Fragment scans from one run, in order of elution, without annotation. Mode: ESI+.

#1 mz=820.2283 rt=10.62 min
87.045	53
138.062	22
256.208	29
261.167	23
292.179	25
313.196	37
334.880	22
357.198	25
371.235	40
793.049	27
793.556	22
799.537	30
802.553	22
803.217	35
806.540	42
815.572	28
815.740	25
816.069	62
816.560	100
817.067	41
817.553	23
817.610	31
817.678	30
817.876	32
818.250	29
818.567	47
818.631	25
820.231	93

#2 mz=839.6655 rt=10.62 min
87.044	9
115.072	10
177.111	7
280.260	7
298.265	6
310.293	9
325.204	6
365.133	11
374.935	7
384.379	8
405.118	6
664.616	17
735.505	7
756.518	11
756.993	7
757.514	8
758.007	7
783.187	7
808.579	7
822.573	15
835.590	12
836.546	18
836.578	28
836.934	19
837.052	13
837.342	7
837.619	10
839.653	100

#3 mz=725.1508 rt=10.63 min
87.047	14
101.071	9
117.090	7
200.122	8
229.142	6
233.176	6
291.218	5
337.102	6
495.254	8
588.527	6
685.434	100
686.442	41
687.440	9
706.151	18
706.483	23
706.822	8
707.166	7
711.001	6
721.176	4
721.468	8
722.508	4
722.575	5
723.172	9
723.498	22
725.154	48

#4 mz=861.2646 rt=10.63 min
99.082	7
117.092	7
233.175	6
365.128	6
387.225	5
496.332	5
496.833	5
505.327	7
549.247	4
559.516	5
641.441	7
786.979	5
795.574	6
803.239	5
803.896	7
853.589	6
857.577	11
857.615	10
857.665	24
857.964	5
858.600	7
858.677	19
858.939	4
859.087	8
859.271	22
859.624	20
859.687	21
861.265	100

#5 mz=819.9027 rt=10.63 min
81.031	19
87.045	47
261.173	16
281.955	15
416.268	24
419.269	16
470.168	15
532.383	19
569.909	15
612.396	14
685.429	16
746.829	15
786.010	19
790.180	17
799.213	19
815.526	15
815.569	39
815.627	14
816.064	100
816.562	51
817.057	21
817.576	18
818.254	19
819.896	44

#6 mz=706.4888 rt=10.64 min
87.043	1
101.094	3
117.089	4
157.122	2
175.131	1
186.123	2
215.144	1
244.166	2
247.833	2
273.190	2
305.868	2
365.134	17
366.139	3
438.285	2
467.307	2
496.325	2
505.327	1
621.409	3
679.455	1
680.475	1
698.829	1
699.156	2
703.810	2
704.151	1
704.489	8
704.836	5
704.974	1
706.484	100

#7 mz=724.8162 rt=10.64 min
81.028	5
87.044	8
244.166	7
257.162	8
291.219	6
445.271	4
588.544	7
640.408	5
685.360	5
685.436	100
686.437	37
687.459	6
706.153	7
706.482	18
706.820	7
707.505	8
721.510	12
721.975	5
722.514	10
723.016	6
723.166	16
724.819	59

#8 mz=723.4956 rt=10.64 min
87.042	32
99.081	9
117.091	18
120.035	8
175.132	10
200.122	8
229.140	9
337.098	7
338.110	10
344.899	7
496.281	7
685.437	100
686.442	46
687.453	12
691.456	7
706.149	7
706.488	15
718.153	9
719.498	12
719.991	8
720.499	11
720.596	9
720.649	8
720.986	9
721.157	11
721.456	7
721.504	26
723.504	24

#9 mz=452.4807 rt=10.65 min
82.944	3
89.057	4
90.976	4
135.973	4
186.992	4
205.013	4
214.253	6
215.182	4
216.916	7
229.235	4
241.800	7
247.084	4
250.927	6
297.004	6
310.062	4
313.221	4
315.181	4
326.999	3
350.838	4
382.341	5
383.023	4
408.961	5
414.985	6
427.005	3
432.947	3
449.204	4
450.322	4
452.479	100

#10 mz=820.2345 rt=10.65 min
87.043	72
254.142	12
306.205	12
452.299	12
670.440	15
685.433	24
729.980	15
786.026	25
802.878	19
815.665	14
816.072	49
816.565	50
816.658	13
817.051	42
817.646	17
817.895	27
818.263	17
818.596	26
820.234	100

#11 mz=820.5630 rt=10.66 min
81.026	23
87.044	96
93.023	21
141.898	22
158.163	22
159.143	27
200.123	32
320.235	27
557.414	20
568.362	29
618.155	24
685.434	35
738.561	20
752.331	20
775.524	22
792.245	21
803.218	34
803.549	20
816.561	57
817.058	39
817.218	23
817.501	20
817.577	24
817.890	28
818.582	35
818.645	22
818.932	21
820.571	100

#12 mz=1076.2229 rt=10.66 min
87.043	7
101.069	5
115.077	4
200.126	6
203.128	9
268.034	5
271.210	8
337.115	6
388.863	5
391.078	5
805.557	5
808.878	7
860.941	6
938.648	5
990.069	5
1047.735	15
1048.713	7
1052.694	6
1052.839	5
1053.204	11
1053.693	5
1071.987	5
1073.038	5
1073.238	23
1073.512	5
1073.758	22
1074.249	17
1076.224	100

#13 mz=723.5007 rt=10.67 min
87.044	50
117.090	16
203.129	11
229.145	11
233.177	8
257.157	9
287.181	11
316.203	8
663.462	9
685.432	100
686.438	60
706.809	13
720.021	8
720.824	11
721.439	11
721.518	17
721.849	12
723.500	71

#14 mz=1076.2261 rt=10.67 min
87.043	4
117.076	4
140.954	4
306.672	4
337.108	7
706.142	3
781.927	4
798.538	3
810.968	3
936.972	4
969.056	4
988.664	4
989.695	3
1048.218	5
1048.276	3
1048.724	5
1053.226	4
1055.659	4
1072.203	8
1072.270	5
1072.739	3
1073.238	17
1073.339	4
1073.718	7
1073.767	11
1074.242	8
1074.661	3
1076.226	100

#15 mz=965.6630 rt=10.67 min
213.109	7
306.972	8
311.923	7
337.106	21
338.258	7
420.888	9
527.209	7
573.376	12
640.411	10
642.784	8
806.560	8
814.524	7
885.172	7
930.593	8
931.123	12
932.140	8
938.623	8
942.646	10
943.155	8
943.649	10
960.659	7
961.167	24
961.632	16
962.147	14
962.670	21
963.181	19
963.689	28
965.655	100

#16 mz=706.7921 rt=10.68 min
81.031	6
101.097	7
117.091	10
175.134	6
186.126	12
215.145	10
244.165	7
267.174	12
273.186	6
286.854	9
306.205	8
325.221	8
331.217	6
365.134	100
366.141	12
383.257	11
389.250	6
409.264	8
438.288	12
496.331	7
505.337	9
563.375	7
603.405	7
679.456	7
699.460	7
704.494	23
704.834	28
705.156	8

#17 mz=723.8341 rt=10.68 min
87.042	44
101.095	11
117.090	20
145.085	11
175.131	12
200.120	15
233.176	9
258.163	10
587.547	8
685.437	100
686.441	32
706.481	12
706.822	9
719.501	8
719.990	8
720.466	13
720.499	16
721.427	7
721.499	25
721.846	11
722.173	13
723.828	34

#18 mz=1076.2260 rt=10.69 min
87.045	10
88.049	6
145.084	4
203.128	5
218.925	4
226.949	4
316.194	4
371.242	4
417.249	3
419.906	4
765.507	5
824.560	3
881.533	6
909.734	4
926.931	4
1047.744	4
1048.252	5
1048.753	4
1052.728	4
1053.202	7
1053.722	5
1072.967	5
1073.054	4
1073.241	15
1073.645	4
1073.755	18
1074.257	10
1076.228	100

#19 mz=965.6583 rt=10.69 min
115.075	8
157.127	22
195.105	9
357.115	9
365.142	10
445.284	19
604.404	10
660.455	13
675.440	9
683.502	12
712.206	14
757.517	8
883.347	12
886.006	9
922.110	8
923.647	12
931.127	8
937.639	9
945.455	9
947.876	12
961.156	35
961.678	28
962.174	21
962.271	10
962.687	16
963.165	13
963.684	40
965.663	100

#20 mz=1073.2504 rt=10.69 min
101.096	20
227.117	23
261.173	16
271.130	19
323.128	19
324.016	18
590.135	17
591.359	14
649.416	21
695.403	15
722.791	14
728.075	18
742.195	16
1016.139	15
1021.222	20
1028.043	15
1048.217	15
1052.755	23
1053.229	55
1053.736	31
1054.707	21
1059.363	15
1069.222	15
1070.233	15
1070.467	19
1070.747	43
1071.300	25
1073.259	100

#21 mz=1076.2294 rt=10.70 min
87.044	7
184.888	3
229.140	5
233.130	3
323.192	2
338.121	3
360.249	2
429.277	2
621.428	3
763.489	4
829.059	2
867.677	3
902.611	3
940.566	2
989.620	2
1047.692	5
1049.752	3
1052.752	3
1053.215	7
1053.723	4
1054.223	3
1073.249	23
1073.401	2
1073.754	36
1074.251	23
1074.360	3
1074.634	3
1076.221	100

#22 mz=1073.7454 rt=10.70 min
81.031	46
87.043	72
99.079	23
176.136	24
178.973	24
203.129	59
248.957	26
258.157	21
291.226	30
293.196	23
417.251	27
449.261	24
574.762	33
707.453	37
924.248	25
939.647	24
959.686	22
1018.015	24
1041.421	26
1046.117	42
1052.740	22
1053.216	63
1053.701	22
1053.748	28
1054.680	23
1070.762	31
1072.066	23
1073.748	100

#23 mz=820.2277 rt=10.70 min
81.032	18
87.044	33
158.195	18
203.139	23
257.838	16
332.893	16
337.100	22
412.283	25
449.291	16
475.280	31
685.445	25
686.438	17
724.854	21
747.423	16
785.511	32
786.014	17
798.090	18
803.230	24
806.564	19
806.870	22
807.215	22
816.057	95
816.557	100
817.068	56
817.591	32
818.056	18
818.565	21
820.239	76

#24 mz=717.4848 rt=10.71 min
81.032	16
87.044	44
186.130	16
215.146	31
233.166	14
258.164	24
259.168	11
275.187	11
283.262	14
317.203	11
337.107	31
371.273	12
467.341	11
487.312	15
503.315	15
551.325	13
589.914	11
625.377	11
631.412	18
708.145	11
714.452	13
714.845	15
715.173	14
715.430	17
715.492	58
715.585	13
715.818	100

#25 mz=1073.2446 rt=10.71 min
81.030	14
87.045	45
117.091	17
133.086	15
226.961	13
252.972	13
430.383	14
621.410	12
707.461	21
733.488	12
763.533	26
836.579	13
866.662	13
867.663	12
961.753	22
990.674	13
994.275	20
1031.210	19
1031.703	12
1052.720	17
1053.228	42
1053.711	18
1054.278	12
1056.723	13
1069.662	20
1071.266	16
1071.507	17
1073.240	100

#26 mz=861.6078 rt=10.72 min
87.045	7
117.100	7
157.119	9
186.125	5
273.191	5
467.311	5
525.360	7
603.411	6
612.408	7
634.187	5
662.453	7
699.977	6
737.500	5
759.520	5
796.554	6
802.877	5
821.549	8
823.708	6
847.995	6
854.277	6
857.629	6
858.609	7
858.664	5
859.281	25
859.477	6
859.617	23
859.946	15
861.597	100

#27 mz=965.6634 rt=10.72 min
167.065	8
175.030	10
255.154	7
337.060	8
338.107	8
648.522	11
683.464	7
689.027	10
690.143	8
721.162	7
787.042	7
835.674	9
853.597	8
921.645	9
932.627	7
943.111	12
943.149	13
960.654	10
961.174	14
961.661	26
962.186	20
962.471	9
962.639	10
962.692	17
963.180	13
963.597	11
963.684	35
965.661	100

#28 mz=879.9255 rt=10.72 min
87.046	12
129.078	8
158.960	10
173.118	8
175.133	8
217.109	23
226.952	25
338.117	9
503.349	10
513.375	11
560.379	8
589.940	8
597.882	9
598.431	8
625.112	8
738.880	10
806.908	10
822.228	18
826.864	8
827.589	8
845.086	12
861.929	24
862.211	8
864.241	12
870.587	8
877.924	33
878.210	11
879.923	100

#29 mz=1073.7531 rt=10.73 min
87.043	19
99.079	20
166.919	9
175.136	11
203.122	11
226.951	13
233.172	15
366.962	12
371.245	9
410.891	11
417.242	17
426.358	8
747.509	8
843.046	10
977.685	8
1052.132	8
1052.725	12
1053.224	49
1053.722	10
1054.212	16
1070.701	18
1070.780	26
1071.264	22
1071.765	9
1073.748	100

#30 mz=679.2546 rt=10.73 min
337.103	48
338.110	8
365.134	100
366.138	19
663.456	5
677.404	21

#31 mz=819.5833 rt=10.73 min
87.044	53
117.089	13
175.130	19
229.142	22
329.192	16
337.108	14
385.747	22
452.292	13
685.421	21
710.546	14
741.224	15
742.489	14
793.411	16
797.232	18
806.550	41
815.559	89
816.066	100
816.318	19
816.556	69
816.625	22
816.779	14
817.063	35
817.611	20
817.670	17
817.896	22
819.589	28

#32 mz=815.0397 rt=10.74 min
99.082	19
108.087	11
117.090	19
153.142	12
157.127	11
181.092	13
203.131	12
222.136	12
258.160	17
277.192	10
334.885	10
341.193	11
400.258	12
475.254	12
525.338	13
557.346	10
729.509	10
764.171	10
797.013	10
811.574	18
811.648	20
812.212	27
812.579	34
813.084	10
815.044	100

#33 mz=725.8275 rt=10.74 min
81.031	8
87.043	10
99.080	3
101.070	3
117.089	6
186.124	4
200.120	5
229.143	6
287.185	5
287.690	4
325.215	4
363.911	3
394.245	3
685.435	32
686.438	22
687.447	3
709.814	4
722.182	3
722.497	4
723.167	16
723.277	3
723.497	35
723.610	4
723.832	22
724.177	11
724.258	4
725.830	100

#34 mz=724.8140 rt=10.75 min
81.031	8
87.044	24
101.098	3
203.126	5
244.168	4
305.872	6
319.211	4
389.252	3
394.247	3
510.326	5
563.370	5
685.432	42
686.437	16
706.149	5
706.488	3
709.815	4
721.505	7
721.632	3
721.839	3
722.515	7
723.155	15
724.815	100

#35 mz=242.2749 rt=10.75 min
85.100	96
132.991	89
179.013	85
200.974	74
225.116	100

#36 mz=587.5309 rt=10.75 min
90.975	32
117.093	39
173.122	64
231.984	39
240.962	33
242.281	59
285.070	33
327.181	30
335.331	36
337.096	100
354.901	36
375.210	28
381.242	32
383.008	29
418.877	41
444.389	35
450.307	33
465.262	36
504.969	30
574.901	52
583.264	48
583.894	57
584.379	30
585.291	36
585.473	38
585.546	52

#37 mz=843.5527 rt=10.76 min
87.043	29
91.058	11
175.129	19
200.106	14
226.958	12
370.224	15
682.629	18
707.552	15
710.231	14
782.879	13
815.541	13
821.053	12
821.542	17
821.877	13
822.227	12
834.930	14
839.596	19
839.659	27
840.463	12
840.649	27
840.857	15
840.908	37
841.065	20
841.231	15
841.577	82
841.684	24
841.913	35
843.561	100

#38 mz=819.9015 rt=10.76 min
81.030	25
87.044	18
203.124	22
337.105	14
452.780	15
476.292	12
487.326	14
713.472	15
725.513	14
725.833	15
742.988	13
770.423	13
783.061	12
786.538	19
806.221	19
815.574	20
816.063	100
816.562	58
816.916	16
817.064	15
817.113	23
817.538	18
817.882	21
818.240	20

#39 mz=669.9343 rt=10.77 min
83.081	10
87.046	15
101.072	20
203.132	14
226.972	11
233.073	12
253.873	10
268.936	9
280.852	9
311.288	18
312.304	12
365.131	29
447.307	10
559.359	14
631.137	10
648.471	10
666.778	17
666.951	20
667.105	26
667.328	10
667.453	100
667.528	15
667.673	11
667.717	15
667.795	58
667.945	14
668.104	24
669.933	84

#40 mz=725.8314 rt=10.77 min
87.044	8
101.095	4
117.090	7
200.119	5
215.147	4
229.146	2
233.170	4
273.187	2
305.874	3
325.212	3
345.234	3
447.295	3
685.433	25
686.438	6
687.443	3
706.147	3
723.157	13
723.500	19
723.835	17
723.988	2
724.178	11
724.248	3
725.828	100

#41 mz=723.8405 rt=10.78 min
81.031	27
87.044	28
117.090	26
175.131	15
200.122	23
215.147	14
244.166	16
261.167	18
305.870	25
313.206	13
353.901	14
447.290	13
525.348	18
663.439	13
685.435	100
686.439	53
720.498	15
720.625	25
721.505	46
721.589	18
721.849	18
723.841	71

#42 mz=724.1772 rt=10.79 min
87.043	37
117.090	22
157.120	19
175.132	20
215.149	16
258.163	12
337.110	11
409.283	17
429.280	12
612.917	12
679.461	16
685.434	100
686.433	29
709.835	14
720.492	23
721.477	18
721.518	14
721.836	16
722.534	11
724.175	63

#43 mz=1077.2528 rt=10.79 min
87.044	12
328.994	5
668.151	4
997.814	4
1049.020	4
1052.722	9
1073.248	21
1073.495	5
1073.754	15
1074.102	6
1074.261	23
1074.772	17
1075.299	6
1075.581	4
1075.719	100
1077.247	78

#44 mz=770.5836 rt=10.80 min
197.057	10
254.984	9
315.234	11
338.100	10
365.131	18
455.301	11
507.173	9
524.331	9
525.848	11
564.270	9
656.295	9
687.462	9
702.281	9
702.595	100
703.605	41
704.605	22
724.580	13
724.807	18
725.157	9
766.844	12
767.587	13
767.637	14
767.763	23
768.026	21
768.293	10
768.655	12
769.023	13
770.590	12

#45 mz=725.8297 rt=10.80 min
81.030	3
87.044	3
101.095	4
117.090	3
157.121	2
175.131	5
197.112	2
215.149	2
233.178	3
305.869	2
313.198	3
331.210	2
344.900	3
505.338	3
685.437	16
686.441	6
718.172	2
718.837	3
723.162	10
723.501	7
723.839	13
724.003	3
724.177	12
725.830	100

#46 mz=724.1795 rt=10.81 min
87.044	29
117.090	14
186.125	17
247.831	16
283.262	13
306.207	11
363.913	18
364.247	11
387.244	11
389.252	12
438.281	12
487.322	11
496.333	19
641.438	11
679.458	11
685.434	100
686.438	35
718.505	12
721.510	21
722.497	11
724.174	48

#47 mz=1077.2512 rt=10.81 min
87.044	10
117.088	6
175.134	7
470.306	4
563.382	4
725.844	4
795.534	5
808.189	4
853.627	4
932.663	4
996.070	4
1020.432	4
1052.747	4
1053.720	6
1073.226	7
1073.375	5
1073.741	25
1074.259	15
1074.767	24
1075.261	18
1075.724	84
1077.249	100

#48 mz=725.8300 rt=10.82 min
81.031	2
87.044	7
117.090	5
157.122	2
186.122	2
200.121	3
215.143	2
233.173	3
244.164	3
305.869	4
344.904	3
438.286	4
438.793	2
496.326	3
679.456	3
685.435	12
686.441	8
722.474	2
722.519	2
723.161	7
723.498	6
723.842	10
724.003	3
724.178	10
725.830	100

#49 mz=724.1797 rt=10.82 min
87.042	14
99.080	17
101.096	13
117.090	27
175.134	20
215.145	19
306.205	23
316.710	16
337.100	12
389.262	11
447.289	14
496.323	12
505.330	26
621.428	17
685.433	100
686.433	38
709.820	14
721.512	20
721.580	15
722.182	17
724.177	57

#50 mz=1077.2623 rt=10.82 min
99.079	3
260.039	4
505.333	4
509.311	3
725.857	6
737.520	4
801.483	4
889.933	5
899.573	3
911.614	4
968.686	5
969.652	5
994.933	4
1029.769	4
1052.739	3
1053.216	4
1053.722	7
1073.234	6
1073.281	5
1073.750	10
1074.251	10
1074.293	12
1074.640	4
1074.757	16
1075.249	10
1075.304	9
1075.735	81
1077.248	100

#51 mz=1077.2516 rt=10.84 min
81.033	3
87.046	5
100.086	3
217.177	3
338.106	3
432.286	3
533.338	3
591.392	4
725.170	4
725.846	3
738.529	4
771.013	3
827.913	3
828.598	3
848.272	3
913.611	4
1052.718	4
1053.703	4
1072.997	3
1073.260	7
1073.751	8
1074.242	9
1074.763	12
1075.286	10
1075.559	4
1075.641	5
1075.720	54
1077.252	100

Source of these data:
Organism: Homo sapiens
Acquired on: maXis
Sample: material: feces
Title: Danone fermentation study
Accession: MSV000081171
